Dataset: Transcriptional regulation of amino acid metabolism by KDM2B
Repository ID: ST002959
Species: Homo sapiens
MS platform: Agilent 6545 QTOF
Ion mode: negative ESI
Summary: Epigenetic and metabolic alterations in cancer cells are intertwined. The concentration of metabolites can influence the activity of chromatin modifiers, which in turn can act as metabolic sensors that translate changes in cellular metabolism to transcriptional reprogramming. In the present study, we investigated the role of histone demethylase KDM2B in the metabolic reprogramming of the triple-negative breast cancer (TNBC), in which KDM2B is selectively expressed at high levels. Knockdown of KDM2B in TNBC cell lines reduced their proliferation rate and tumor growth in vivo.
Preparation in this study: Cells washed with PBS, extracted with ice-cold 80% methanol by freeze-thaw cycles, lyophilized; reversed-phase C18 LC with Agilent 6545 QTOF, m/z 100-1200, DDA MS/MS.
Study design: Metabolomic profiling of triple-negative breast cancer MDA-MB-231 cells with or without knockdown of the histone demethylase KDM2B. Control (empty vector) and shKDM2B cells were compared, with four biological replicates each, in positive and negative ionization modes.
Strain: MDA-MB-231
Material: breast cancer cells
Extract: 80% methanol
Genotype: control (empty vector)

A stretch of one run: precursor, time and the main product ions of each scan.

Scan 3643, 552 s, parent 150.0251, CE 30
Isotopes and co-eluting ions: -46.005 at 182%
strong (>30%): 104.020 105.016
medium (5-30%): 92.927 130.017 131.011
weak (<5%): 78.999 96.032 103.023 121.028

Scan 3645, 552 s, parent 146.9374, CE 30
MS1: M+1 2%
strong (>30%): 87.924 102.947
medium (5-30%): 90.931 103.919

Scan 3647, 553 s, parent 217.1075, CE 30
strong (>30%): 86.009 87.005 155.107 171.101 172.028 200.020
medium (5-30%): 68.994 99.925 112.984 127.869 130.016 133.027 140.173 144.032 152.996 174.025 176.995 197.004 199.023

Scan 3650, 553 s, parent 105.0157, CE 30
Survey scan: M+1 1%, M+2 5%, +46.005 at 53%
strong (>30%): 71.695 82.515 99.557 100.104 101.394

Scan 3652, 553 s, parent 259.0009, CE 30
strong (>30%): 102.947 129.020 130.016 146.938 154.992 174.998
medium (5-30%): 87.007 128.024 131.013 195.005 198.980 216.039 217.034 218.987 238.993 241.039 242.035
weak (<5%): 59.013 73.879 78.957 111.080 144.007 170.986

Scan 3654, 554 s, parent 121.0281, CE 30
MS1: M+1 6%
strong (>30%): 121.028
weak (<5%): 71.502 77.048 77.520 78.866

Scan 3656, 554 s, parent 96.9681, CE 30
strong (>30%): 78.958
medium (5-30%): 79.956

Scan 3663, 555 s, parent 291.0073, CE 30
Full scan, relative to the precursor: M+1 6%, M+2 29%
strong (>30%): 186.998 207.005
medium (5-30%): 130.016 131.013 145.027 166.991 188.001 210.982 217.033 227.012 230.989 244.026
weak (<5%): 129.020 202.993 218.032 250.995 255.889

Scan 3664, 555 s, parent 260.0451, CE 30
strong (>30%): 129.020 130.016
medium (5-30%): 131.013 154.992 174.997 216.039 217.033 218.031 242.036 243.031 260.044
weak (<5%): 128.024 146.938 220.984

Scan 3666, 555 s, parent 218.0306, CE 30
strong (>30%): 218.032
medium (5-30%): 87.005
weak (<5%): 68.994 86.009 112.984 115.920 130.016 131.013 144.032 145.029 155.107 159.858 170.986 171.101 172.028 173.025 178.991 198.980 200.020 201.016

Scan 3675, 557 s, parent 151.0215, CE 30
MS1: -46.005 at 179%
strong (>30%): 105.016
medium (5-30%): 92.927 104.019 130.993
weak (<5%): 94.925

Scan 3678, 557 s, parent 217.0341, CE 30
strong (>30%): 217.033
weak (<5%): 53.024 86.008 87.005 98.863 99.924 109.062 112.984 115.920 127.869 130.016 133.011 144.032 148.984 152.996 155.105 156.989 159.859 171.031 172.026 176.995 197.001 199.023 200.020

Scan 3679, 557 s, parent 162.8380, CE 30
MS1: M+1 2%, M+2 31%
strong (>30%): 162.838
medium (5-30%): 118.991
weak (<5%): 71.004 74.953 92.994 108.022 142.992

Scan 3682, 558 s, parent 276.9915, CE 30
strong (>30%): 131.013 192.988
medium (5-30%): 130.016 144.032 145.029 212.995 232.048 233.043
weak (<5%): 258.042 259.040

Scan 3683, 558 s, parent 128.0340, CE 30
strong (>30%): 128.033
medium (5-30%): 57.524 67.698 94.688 114.576

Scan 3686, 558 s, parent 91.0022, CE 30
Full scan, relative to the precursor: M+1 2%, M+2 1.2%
strong (>30%): 54.389 67.385 74.183

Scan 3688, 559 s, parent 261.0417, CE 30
strong (>30%): 130.016 131.013
medium (5-30%): 129.020 217.033 218.031 243.031 244.026 261.040
weak (<5%): 219.027 220.984

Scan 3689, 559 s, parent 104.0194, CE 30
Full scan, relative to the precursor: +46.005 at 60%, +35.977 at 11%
strong (>30%): 70.357
medium (5-30%): 50.764 51.771 53.611 62.272 63.371

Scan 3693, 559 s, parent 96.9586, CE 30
strong (>30%): 78.958 96.959
weak (<5%): 79.956

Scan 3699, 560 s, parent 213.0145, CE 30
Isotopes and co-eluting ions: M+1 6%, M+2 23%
strong (>30%): 168.989 192.988 197.991 213.014
medium (5-30%): 118.899 120.896 134.893 136.890 168.872 169.122 169.880
weak (<5%): 119.899 135.893 152.995 164.996 166.876 173.002 200.862

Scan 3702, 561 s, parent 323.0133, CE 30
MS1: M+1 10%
strong (>30%): 198.999 219.006
medium (5-30%): 61.920 78.958 146.938 174.956 178.991 192.988 222.982 239.010 242.988 262.995

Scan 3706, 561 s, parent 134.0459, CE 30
strong (>30%): 134.045
medium (5-30%): 107.035
weak (<5%): 50.955 118.161 127.904

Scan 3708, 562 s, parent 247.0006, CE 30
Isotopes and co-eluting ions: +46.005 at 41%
strong (>30%): 112.984 176.997
medium (5-30%): 68.994 92.994 94.993 115.019 133.007 173.027 174.023 187.000 201.022 202.018 206.988 217.033 218.031 219.027 226.992 247.000
weak (<5%): 131.011 138.998 198.999 216.036 220.027

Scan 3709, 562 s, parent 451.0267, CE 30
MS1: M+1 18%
strong (>30%): 204.961 317.042 361.033
medium (5-30%): 103.919 107.132 120.903 150.914 186.951 242.988 269.976 315.027 360.032

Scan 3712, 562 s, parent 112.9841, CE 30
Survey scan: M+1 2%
strong (>30%): 68.995
medium (5-30%): 112.984

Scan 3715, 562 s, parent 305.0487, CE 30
strong (>30%): 173.027 174.023 175.020 287.040 288.034
medium (5-30%): 130.016 131.013 154.992 181.007 197.004 201.014 220.984 243.031 244.026 244.984 261.040 262.039 286.042
weak (<5%): 92.994 192.988 204.991 218.029

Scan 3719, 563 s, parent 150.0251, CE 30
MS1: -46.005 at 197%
strong (>30%): 104.020 105.016
medium (5-30%): 92.927 130.991
weak (<5%): 122.950 130.017

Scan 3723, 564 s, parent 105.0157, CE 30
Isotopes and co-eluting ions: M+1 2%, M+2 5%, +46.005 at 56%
strong (>30%): 52.905 59.637 62.759 71.595 79.427

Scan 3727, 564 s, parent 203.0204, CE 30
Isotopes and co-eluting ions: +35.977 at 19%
strong (>30%): 157.014 158.011
medium (5-30%): 129.020 130.016
weak (<5%): 159.955 182.986

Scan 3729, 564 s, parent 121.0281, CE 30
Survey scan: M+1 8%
strong (>30%): 121.028
weak (<5%): 57.302 60.621 66.500 71.501 86.682 101.123 102.440

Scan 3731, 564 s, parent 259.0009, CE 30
strong (>30%): 102.947 129.020 130.016 146.938 154.992 174.998
medium (5-30%): 103.919 128.023 131.013 145.941 147.940 170.986 190.927 192.988 195.005 198.980 216.039 217.034 218.987 223.134 238.993 241.142 242.035
weak (<5%): 179.143

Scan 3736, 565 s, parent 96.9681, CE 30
strong (>30%): 78.958
medium (5-30%): 79.956

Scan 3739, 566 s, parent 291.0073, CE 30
strong (>30%): 186.997 207.005
medium (5-30%): 130.016 131.012 145.027 166.990 227.012 230.989 245.024
weak (<5%): 179.910 188.001 202.993 204.989 210.982 218.032 250.995 256.890 271.002

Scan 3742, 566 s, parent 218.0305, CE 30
strong (>30%): 218.032
medium (5-30%): 87.005
weak (<5%): 68.994 86.009 112.984 131.013 144.032 145.029 172.028 173.025 178.991 198.999 200.020 201.016

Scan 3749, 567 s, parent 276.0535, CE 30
strong (>30%): 130.016 131.013 144.032 145.029 192.988
medium (5-30%): 212.997 231.881 232.048 233.043 244.030 258.046 276.056
weak (<5%): 129.020 146.013 170.986 194.987 231.049

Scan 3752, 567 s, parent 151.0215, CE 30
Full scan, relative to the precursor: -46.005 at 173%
strong (>30%): 105.016
medium (5-30%): 92.927 104.020 131.013
weak (<5%): 94.926

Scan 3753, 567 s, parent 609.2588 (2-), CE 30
strong (>30%): 301.083 331.092 629.351
medium (5-30%): 164.071 205.072 215.082 243.146 257.093 302.086 313.085 319.097 356.233 402.217 427.271 459.243 584.328 630.355
weak (<5%): 84.060 133.314 186.125 203.081 222.100 251.104 275.106 289.132 300.237 428.269 611.341 670.895 896.827

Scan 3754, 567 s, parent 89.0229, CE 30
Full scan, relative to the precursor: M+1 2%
strong (>30%): 89.023
medium (5-30%): 60.992
weak (<5%): 59.012 65.929 72.053

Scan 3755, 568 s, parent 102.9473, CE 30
strong (>30%): 57.033 59.013 61.583 67.165 87.924

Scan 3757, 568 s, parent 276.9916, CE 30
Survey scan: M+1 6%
strong (>30%): 131.013 192.988
medium (5-30%): 130.016 144.032 145.027 212.997 232.047 233.044
weak (<5%): 71.047 146.011 193.994 216.991 245.024 258.042
